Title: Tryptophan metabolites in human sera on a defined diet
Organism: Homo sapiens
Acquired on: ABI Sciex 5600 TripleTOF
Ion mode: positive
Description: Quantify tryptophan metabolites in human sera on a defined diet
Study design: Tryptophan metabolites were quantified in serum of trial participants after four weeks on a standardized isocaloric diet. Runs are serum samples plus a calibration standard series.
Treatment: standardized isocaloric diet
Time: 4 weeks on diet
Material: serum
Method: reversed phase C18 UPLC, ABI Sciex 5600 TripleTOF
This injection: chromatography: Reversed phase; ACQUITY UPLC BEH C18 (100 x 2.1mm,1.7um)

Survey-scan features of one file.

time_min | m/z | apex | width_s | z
0.12 | 54.012 | 7.9e3 | 44 | -
0.62 | 82.020 | 6.2e2 | 9 | -
0.65 | 110.018 | 1.8e3 | 11 | -
0.69 | 130.098 | 1.8e3 | 14 | -
0.69 | 147.126 | 1.6e3 | 14 | -
0.73 | 191.096 | 1.7e3 | 18 | 1
0.73 | 156.091 | 1.5e3 | 18 | -
0.73 | 272.975 | 1.4e3 | 14 | -
0.73 | 408.967 | 1.3e3 | 12 | -
0.73 | 288.954 | 7.0e2 | 9 | -
0.77 | 90.984 | 1.0e4 | 16 | 1
0.77 | 175.136 | 4.0e3 | 25 | -
0.77 | 219.106 | 1.8e3 | 16 | -
0.77 | 104.115 | 1.2e3 | 9 | -
0.77 | 200.061 | 1.0e3 | 16 | -
0.77 | 313.070 | 6.9e2 | 16 | -
0.81 | 432.970 | 1.6e3 | 16 | -
0.81 | 174.955 | 1.6e3 | 16 | -
0.81 | 177.079 | 7.1e2 | 14 | -
0.85 | 327.088 | 1.9e3 | 14 | 1
0.88 | 226.975 | 4.9e4 | 14 | 1
0.88 | 430.964 | 4.7e4 | 11 | -
0.88 | 498.960 | 3.7e4 | 11 | 1
0.88 | 158.979 | 2.9e4 | 14 | -
0.88 | 362.968 | 2.7e4 | 14 | -
0.88 | 242.952 | 6.5e3 | 14 | -
0.88 | 294.972 | 3.5e3 | 16 | 1
0.88 | 106.959 | 1.2e3 | 16 | -
0.96 | 203.072 | 1.2e5 | 7 | -
0.96 | 162.127 | 6.6e4 | 9 | -
0.96 | 114.076 | 2.2e4 | 11 | -
0.96 | 104.115 | 8.3e3 | 9 | -
0.96 | 280.123 | 5.1e3 | 7 | -
1.00 | 116.080 | 1.7e4 | 9 | -
1.00 | 61.043 | 1.1e4 | 7 | -
1.00 | 70.070 | 5.6e3 | 11 | -
1.00 | 245.101 | 4.6e3 | 7 | -
1.00 | 284.111 | 3.8e3 | 7 | -
1.00 | 166.100 | 2.8e3 | 7 | -
1.00 | 414.091 | 1.9e3 | 7 | -
1.00 | 126.033 | 8.3e2 | 7 | -
1.04 | 72.086 | 1.1e4 | 7 | -
1.04 | 144.115 | 1.0e4 | 9 | -
1.04 | 294.036 | 2.2e3 | 9 | -
1.04 | 119.100 | 1.1e3 | 9 | -
1.04 | 230.119 | 9.7e2 | 7 | -
1.04 | 97.036 | 8.1e2 | 11 | -
1.04 | 278.153 | 6.5e2 | 7 | -
1.08 | 229.178 | 4.0e3 | 18 | 1
1.08 | 234.007 | 1.1e3 | 7 | -
1.08 | 241.180 | 9.0e2 | 14 | -
1.08 | 249.134 | 8.6e2 | 11 | -
1.08 | 148.110 | 8.1e2 | 9 | -
1.11 | 219.120 | 9.3e2 | 7 | -
1.11 | 267.088 | 8.6e2 | 7 | -
1.15 | 169.052 | 4.2e4 | 7 | -
1.15 | 262.157 | 8.1e3 | 9 | -
1.15 | 130.098 | 5.1e3 | 9 | -
1.15 | 84.087 | 1.6e3 | 11 | -
1.15 | 102.063 | 9.7e2 | 9 | -
1.15 | 56.053 | 9.5e2 | 14 | -
1.19 | 79.026 | 4.5e4 | 9 | 1
1.19 | 64.002 | 7.2e3 | 9 | 1
1.19 | 61.014 | 1.9e3 | 14 | -
1.19 | 62.993 | 9.5e2 | 7 | -
1.23 | 182.099 | 2.4e4 | 9 | -
1.23 | 86.103 | 8.9e3 | 21 | -
1.23 | 268.133 | 8.3e3 | 12 | -
1.23 | 123.055 | 5.7e3 | 7 | -
1.23 | 204.083 | 1.6e3 | 11 | -
1.23 | 91.060 | 1.2e3 | 9 | -
1.23 | 95.057 | 7.1e2 | 11 | -
1.27 | 291.102 | 1.5e3 | 16 | -
1.38 | 130.061 | 1.4e3 | 9 | -
1.69 | 294.187 | 8.3e2 | 16 | 1
1.73 | 276.174 | 8.0e2 | 11 | -
1.77 | 153.080 | 1.3e3 | 12 | 1
1.77 | 86.066 | 1.2e3 | 12 | -
2.07 | 209.113 | 8.2e2 | 11 | -
2.15 | 129.081 | 7.8e2 | 14 | -
2.23 | 262.041 | 1.4e3 | 11 | -
2.23 | 352.351 | 1.3e3 | 11 | -
2.23 | 234.044 | 1.3e3 | 9 | -
2.23 | 371.145 | 8.1e2 | 9 | -
2.23 | 225.282 | 6.6e2 | 11 | 1
2.26 | 120.091 | 6.4e4 | 9 | 1
2.26 | 166.102 | 5.7e4 | 9 | 1
2.26 | 103.063 | 5.4e3 | 9 | 1
2.26 | 149.074 | 2.6e3 | 11 | -
2.26 | 131.061 | 2.4e3 | 9 | -
2.26 | 107.058 | 1.3e3 | 9 | -
2.26 | 188.087 | 7.3e2 | 9 | 1
2.26 | 119.717 | 6.7e2 | 7 | -
2.46 | 231.196 | 2.5e3 | 9 | -
2.46 | 247.156 | 8.4e2 | 9 | -
2.57 | 279.130 | 6.0e2 | 9 | -
2.61 | 352.352 | 8.9e2 | 25 | -
2.72 | 328.177 | 9.6e2 | 9 | 1
2.72 | 310.164 | 9.0e2 | 9 | -
2.76 | 100.084 | 3.0e3 | 9 | -
2.76 | 311.161 | 8.4e2 | 9 | -
2.76 | 169.113 | 7.3e2 | 9 | -
3.03 | 181.089 | 1.1e3 | 9 | -
3.07 | 188.088 | 1.2e5 | 9 | -
3.07 | 189.092 | 6.0e4 | 9 | -
3.07 | 146.073 | 1.5e4 | 9 | 1
3.07 | 159.106 | 8.6e3 | 9 | 1
3.07 | 144.094 | 6.0e3 | 9 | -
3.07 | 130.076 | 1.9e3 | 12 | -
3.07 | 117.067 | 1.3e3 | 9 | -
3.07 | 115.063 | 6.9e2 | 12 | -
3.07 | 91.061 | 6.1e2 | 9 | -
3.11 | 217.127 | 1.3e3 | 12 | -
3.30 | 246.196 | 2.4e3 | 7 | -
3.38 | 185.147 | 4.6e3 | 9 | -
3.49 | 352.353 | 1.3e3 | 7 | -
3.49 | 145.943 | 8.0e2 | 25 | -
3.49 | 210.947 | 7.3e2 | 11 | -
3.49 | 118.097 | 6.7e2 | 25 | -
3.49 | 353.357 | 6.2e2 | 14 | -
3.84 | 114.101 | 1.7e3 | 7 | -
3.84 | 199.117 | 7.7e2 | 14 | -
3.84 | 239.114 | 7.2e2 | 9 | -
3.95 | 188.089 | 1.6e3 | 7 | 1
4.03 | 114.101 | 6.3e2 | 9 | -
4.10 | 169.103 | 1.1e4 | 7 | -
4.10 | 151.090 | 7.1e3 | 7 | -
4.10 | 123.091 | 6.1e3 | 7 | 1
4.10 | 187.115 | 4.7e3 | 9 | -
4.10 | 141.105 | 2.0e3 | 9 | -
4.10 | 95.093 | 1.6e3 | 12 | -
4.10 | 105.078 | 1.3e3 | 12 | -
4.10 | 286.045 | 1.2e3 | 9 | -
4.14 | 173.097 | 1.2e3 | 9 | -
4.14 | 155.085 | 6.1e2 | 16 | 1
4.18 | 112.965 | 1.2e3 | 28 | -
4.18 | 352.352 | 9.9e2 | 14 | -
4.33 | 156.117 | 9.7e2 | 11 | -
4.45 | 195.107 | 9.2e3 | 9 | -
4.64 | 158.976 | 2.3e3 | 106 | -
4.64 | 130.978 | 1.8e3 | 39 | -
4.64 | 117.944 | 1.2e3 | 14 | -
4.64 | 89.946 | 7.7e2 | 34 | -
4.64 | 98.969 | 6.1e2 | 32 | -
4.68 | 153.105 | 6.3e2 | 9 | -
4.79 | 217.129 | 4.0e3 | 9 | 1
4.79 | 257.127 | 3.2e3 | 16 | -
4.79 | 105.042 | 1.5e3 | 7 | -
4.91 | 130.061 | 1.1e3 | 7 | -
4.95 | 352.353 | 7.8e2 | 11 | -
4.99 | 209.100 | 1.9e3 | 9 | -
4.99 | 169.102 | 1.0e3 | 7 | -
4.99 | 123.091 | 7.1e2 | 9 | -
4.99 | 151.090 | 6.9e2 | 9 | -
5.10 | 187.115 | 2.4e3 | 18 | -
5.10 | 227.113 | 2.4e3 | 9 | -
5.18 | 195.100 | 5.4e3 | 7 | 1
5.18 | 304.246 | 1.1e3 | 11 | -
5.18 | 194.094 | 6.2e2 | 7 | -
5.41 | 209.099 | 1.7e3 | 11 | -
5.41 | 169.102 | 6.7e2 | 9 | -
5.56 | 227.151 | 5.9e3 | 11 | -
5.56 | 285.162 | 4.7e3 | 7 | -
5.56 | 245.164 | 2.7e3 | 11 | -
5.56 | 316.096 | 1.8e3 | 14 | -
5.56 | 228.156 | 1.7e3 | 14 | -
5.56 | 169.102 | 1.3e3 | 11 | 1
5.56 | 123.092 | 6.5e2 | 9 | -
5.56 | 151.090 | 6.3e2 | 9 | -
5.56 | 187.116 | 6.2e2 | 21 | -
5.60 | 170.134 | 3.3e3 | 7 | -
5.60 | 210.132 | 2.4e3 | 7 | -
5.60 | 289.190 | 1.6e3 | 7 | -
5.60 | 142.136 | 9.7e2 | 7 | -
5.60 | 271.145 | 8.6e2 | 11 | -
5.60 | 153.106 | 7.8e2 | 16 | -
5.68 | 211.165 | 9.7e2 | 14 | -
5.71 | 227.151 | 2.2e3 | 14 | -
5.71 | 285.162 | 1.7e3 | 9 | -
5.75 | 271.145 | 7.6e2 | 9 | -
5.87 | 151.089 | 7.2e2 | 9 | -
5.91 | 333.226 | 8.7e2 | 9 | 1
5.94 | 156.154 | 1.1e3 | 11 | -
6.06 | 155.121 | 1.7e3 | 12 | -
6.10 | 194.135 | 3.6e3 | 12 | 1
6.10 | 172.150 | 2.1e3 | 12 | -
6.10 | 109.110 | 1.0e3 | 12 | -
6.17 | 201.133 | 3.4e3 | 14 | -
6.17 | 241.131 | 2.4e3 | 9 | 1
6.17 | 186.241 | 6.5e2 | 9 | -
6.29 | 286.232 | 4.1e3 | 7 | -
6.29 | 377.258 | 8.7e2 | 7 | -
6.37 | 175.051 | 6.3e2 | 12 | -
6.40 | 299.174 | 7.2e2 | 14 | -
6.40 | 153.038 | 6.3e2 | 12 | -
6.44 | 286.233 | 1.4e3 | 9 | -
6.48 | 96.968 | 1.9e3 | 248 | -
6.56 | 241.130 | 8.4e3 | 9 | -
6.56 | 186.077 | 1.1e3 | 23 | 1
6.56 | 115.974 | 7.8e2 | 14 | -
6.56 | 132.113 | 6.2e2 | 14 | -
6.71 | 239.116 | 2.1e3 | 9 | 1
6.75 | 173.097 | 1.1e3 | 11 | -
6.75 | 175.052 | 1.0e3 | 14 | -
6.75 | 300.180 | 8.6e2 | 11 | -
6.75 | 181.104 | 7.3e2 | 14 | -
6.79 | 153.038 | 1.3e3 | 11 | -
6.79 | 347.243 | 8.0e2 | 16 | -
6.82 | 155.121 | 7.2e2 | 11 | -
6.86 | 184.152 | 2.1e3 | 9 | -
6.98 | 273.197 | 1.2e3 | 9 | 1
6.98 | 352.352 | 6.9e2 | 9 | -
7.17 | 180.114 | 3.4e3 | 7 | -
7.28 | 185.134 | 1.1e3 | 12 | -
7.36 | 271.184 | 1.1e3 | 12 | 1
7.36 | 311.182 | 7.5e2 | 16 | -
7.40 | 195.119 | 1.7e3 | 9 | -
7.40 | 109.110 | 7.0e2 | 9 | -
7.44 | 313.198 | 2.8e3 | 16 | -
7.44 | 171.118 | 2.5e3 | 7 | -
7.44 | 211.116 | 2.2e3 | 7 | -
7.44 | 125.107 | 1.7e3 | 7 | -
7.44 | 273.200 | 1.4e3 | 9 | -
7.44 | 169.103 | 1.0e3 | 9 | -
7.44 | 97.109 | 7.5e2 | 7 | -
7.44 | 157.101 | 6.1e2 | 11 | -
7.48 | 215.150 | 5.6e3 | 16 | -
7.51 | 255.147 | 7.4e3 | 14 | -
7.51 | 256.152 | 2.9e3 | 9 | -
7.51 | 233.163 | 2.6e3 | 9 | -
7.51 | 129.066 | 2.1e3 | 9 | -
7.51 | 216.153 | 2.0e3 | 11 | -
7.51 | 286.082 | 1.6e3 | 7 | 1
7.51 | 327.113 | 1.5e3 | 9 | -
7.51 | 197.137 | 1.3e3 | 9 | -
7.51 | 271.118 | 1.0e3 | 11 | -
7.51 | 111.053 | 9.8e2 | 14 | -
7.51 | 289.090 | 7.8e2 | 9 | -
7.51 | 278.228 | 7.3e2 | 9 | -
7.51 | 101.068 | 7.1e2 | 11 | -
7.51 | 277.132 | 6.1e2 | 9 | -
7.55 | 310.235 | 2.7e3 | 9 | -
7.59 | 208.152 | 8.3e2 | 12 | -
7.63 | 313.197 | 1.4e4 | 7 | -
7.63 | 301.153 | 2.4e3 | 9 | -
7.63 | 186.168 | 1.2e3 | 9 | -
7.63 | 300.178 | 9.9e2 | 16 | 1
7.63 | 169.138 | 6.4e2 | 9 | 1
7.67 | 273.200 | 1.3e4 | 7 | 1
7.67 | 255.187 | 8.9e3 | 7 | -
7.67 | 317.226 | 2.9e3 | 12 | -
7.67 | 169.102 | 1.7e3 | 9 | 1
7.67 | 336.276 | 1.2e3 | 7 | -
7.67 | 123.091 | 8.3e2 | 14 | -
7.71 | 152.031 | 8.4e3 | 7 | -
7.71 | 195.119 | 1.2e3 | 9 | -
7.71 | 109.110 | 6.6e2 | 12 | -
7.82 | 299.181 | 3.2e3 | 7 | 1
7.82 | 259.183 | 2.3e3 | 7 | -
7.90 | 139.124 | 1.2e3 | 11 | -
7.90 | 166.103 | 9.4e2 | 16 | -
8.01 | 299.180 | 1.5e3 | 9 | -
8.05 | 405.295 | 1.2e3 | 9 | -
8.05 | 195.120 | 7.8e2 | 12 | 1
8.17 | 238.167 | 1.3e3 | 7 | -
8.24 | 237.135 | 9.9e2 | 9 | -
8.24 | 197.137 | 8.5e2 | 7 | -
8.24 | 192.119 | 7.8e2 | 7 | -
8.32 | 299.173 | 8.8e2 | 9 | -
8.36 | 139.125 | 2.1e3 | 7 | -
8.36 | 157.138 | 8.9e2 | 7 | -
8.43 | 333.183 | 3.4e3 | 14 | -
8.43 | 335.163 | 8.8e2 | 14 | -
8.55 | 341.131 | 1.0e3 | 23 | -
8.59 | 331.242 | 4.3e3 | 9 | 1
8.66 | 229.167 | 3.8e4 | 9 | -
8.66 | 269.165 | 2.7e4 | 14 | 1
8.66 | 230.170 | 1.2e4 | 9 | 1
8.66 | 171.118 | 5.9e3 | 9 | -
8.66 | 125.107 | 2.5e3 | 12 | -
8.66 | 211.155 | 1.5e3 | 16 | -
8.66 | 215.082 | 7.9e2 | 7 | -
8.74 | 127.123 | 6.7e2 | 9 | -
8.78 | 273.199 | 1.0e3 | 21 | -
8.78 | 185.136 | 8.3e2 | 9 | -
8.82 | 229.167 | 8.4e4 | 7 | 1
8.82 | 269.165 | 7.8e4 | 7 | -
8.82 | 270.167 | 2.6e4 | 7 | -
8.82 | 300.099 | 7.1e3 | 7 | 1
8.82 | 171.118 | 5.8e3 | 7 | -
8.82 | 247.181 | 4.8e3 | 7 | -
8.82 | 125.107 | 3.0e3 | 7 | -
8.82 | 285.137 | 1.8e3 | 9 | -
8.82 | 291.151 | 1.5e3 | 7 | -
8.82 | 303.109 | 1.3e3 | 7 | -
8.82 | 97.109 | 9.4e2 | 7 | -
8.82 | 253.169 | 9.4e2 | 25 | -
8.93 | 314.267 | 3.7e3 | 12 | 1
9.01 | 124.976 | 7.5e2 | 34 | -
9.01 | 117.945 | 6.8e2 | 32 | -
9.05 | 222.169 | 2.7e3 | 11 | 1
9.05 | 200.185 | 2.0e3 | 11 | 1
9.05 | 183.156 | 1.0e3 | 9 | -
9.05 | 139.124 | 6.7e2 | 14 | -
9.20 | 119.096 | 7.9e2 | 9 | -
9.35 | 212.187 | 5.2e3 | 9 | -
9.35 | 295.185 | 2.7e3 | 9 | 1
9.35 | 252.185 | 2.6e3 | 9 | -
9.43 | 209.138 | 3.7e3 | 11 | -
9.43 | 201.133 | 3.4e3 | 9 | -
9.43 | 315.213 | 7.8e2 | 18 | -
9.51 | 352.286 | 1.9e3 | 14 | 1
9.58 | 341.232 | 2.6e3 | 9 | -
9.58 | 283.221 | 1.2e3 | 18 | -
9.66 | 283.182 | 2.5e4 | 9 | -
9.66 | 243.185 | 1.6e4 | 7 | -
9.66 | 157.101 | 2.2e3 | 9 | -
9.66 | 355.149 | 6.6e2 | 18 | -
9.74 | 327.214 | 2.5e4 | 7 | 1
9.74 | 287.217 | 1.7e4 | 7 | 1
9.74 | 328.285 | 3.8e3 | 14 | 1
9.74 | 229.168 | 1.9e3 | 9 | -
9.81 | 316.284 | 1.6e4 | 14 | -
9.89 | 243.185 | 7.7e3 | 9 | 1
9.89 | 283.183 | 5.9e3 | 9 | -
9.89 | 287.217 | 5.4e3 | 9 | -
9.89 | 328.218 | 2.1e3 | 9 | 1
9.97 | 225.134 | 2.2e3 | 7 | -
9.97 | 185.136 | 1.5e3 | 9 | 1
9.97 | 269.202 | 1.0e3 | 11 | -
9.97 | 125.107 | 7.9e2 | 7 | -
10.12 | 60.048 | 8.7e2 | 21 | -
10.20 | 68.016 | 1.2e3 | 25 | -
10.24 | 112.965 | 1.6e3 | 9 | -
10.24 | 213.168 | 9.1e2 | 14 | -
10.24 | 89.946 | 7.1e2 | 18 | -
10.27 | 350.269 | 1.8e3 | 14 | 1
10.27 | 334.273 | 1.3e3 | 18 | -
10.27 | 295.184 | 9.0e2 | 21 | 1
10.39 | 277.071 | 1.3e4 | 7 | -
10.39 | 237.134 | 6.3e3 | 7 | -
10.39 | 215.150 | 3.3e3 | 7 | -
10.39 | 315.169 | 9.0e2 | 16 | 1
10.39 | 255.186 | 7.0e2 | 16 | -
10.43 | 236.187 | 4.5e3 | 9 | -
10.43 | 214.202 | 3.2e3 | 9 | 1
10.43 | 197.173 | 1.0e3 | 9 | -
10.43 | 213.168 | 6.2e2 | 11 | -
10.47 | 226.204 | 1.0e4 | 7 | 1
10.47 | 266.202 | 6.4e3 | 7 | -
10.47 | 244.216 | 3.6e3 | 9 | -
10.47 | 247.159 | 6.2e2 | 11 | -
10.54 | 387.244 | 1.1e3 | 16 | -
10.58 | 315.251 | 1.4e3 | 7 | -
10.62 | 355.249 | 2.3e3 | 7 | -
10.62 | 350.269 | 9.0e2 | 23 | -
10.66 | 471.275 | 1.0e3 | 11 | -
10.70 | 341.231 | 3.4e3 | 9 | -
10.70 | 352.285 | 1.3e3 | 18 | 1
10.70 | 301.234 | 1.1e3 | 18 | 1
10.73 | 427.243 | 7.3e3 | 7 | 1
10.73 | 369.233 | 3.5e3 | 14 | -
10.73 | 354.301 | 1.8e3 | 9 | -
10.73 | 332.256 | 9.0e2 | 25 | -
10.73 | 336.288 | 6.3e2 | 9 | -
10.77 | 342.302 | 5.0e3 | 7 | 1
10.77 | 366.267 | 7.4e2 | 14 | 1
10.81 | 297.199 | 8.6e4 | 9 | 1
10.81 | 257.202 | 8.5e4 | 9 | 1
10.81 | 275.215 | 5.8e4 | 9 | 1
10.81 | 171.118 | 8.5e3 | 9 | -
10.81 | 328.133 | 5.8e3 | 9 | -
10.81 | 313.174 | 4.0e3 | 9 | -
10.81 | 239.189 | 3.9e3 | 11 | 1
10.81 | 319.184 | 2.3e3 | 7 | -
10.81 | 125.106 | 1.8e3 | 11 | -
10.81 | 221.176 | 1.1e3 | 11 | -
10.89 | 341.231 | 2.0e3 | 16 | -
10.89 | 315.168 | 1.2e3 | 14 | -
10.93 | 181.103 | 2.6e3 | 7 | -
11.00 | 246.178 | 2.3e3 | 12 | 1
11.00 | 215.149 | 1.3e3 | 9 | -
11.04 | 297.200 | 8.9e3 | 7 | 1
11.04 | 257.202 | 8.6e3 | 7 | 1
11.04 | 415.279 | 1.2e3 | 12 | -
11.04 | 455.277 | 1.2e3 | 14 | -
11.04 | 350.269 | 1.0e3 | 32 | 1
11.08 | 355.213 | 1.7e3 | 11 | -
11.08 | 96.968 | 1.4e3 | 18 | -
11.08 | 158.976 | 1.2e3 | 18 | -
11.08 | 315.214 | 1.2e3 | 9 | -
11.08 | 130.977 | 9.7e2 | 18 | -
11.08 | 112.965 | 9.6e2 | 21 | -
11.08 | 275.214 | 8.7e2 | 11 | -
11.08 | 199.152 | 7.8e2 | 11 | -
11.08 | 186.076 | 7.5e2 | 32 | -
11.08 | 330.300 | 6.4e2 | 11 | 1
11.08 | 124.975 | 6.1e2 | 21 | -
11.12 | 354.299 | 1.8e3 | 11 | 1
11.12 | 401.262 | 7.8e2 | 14 | -
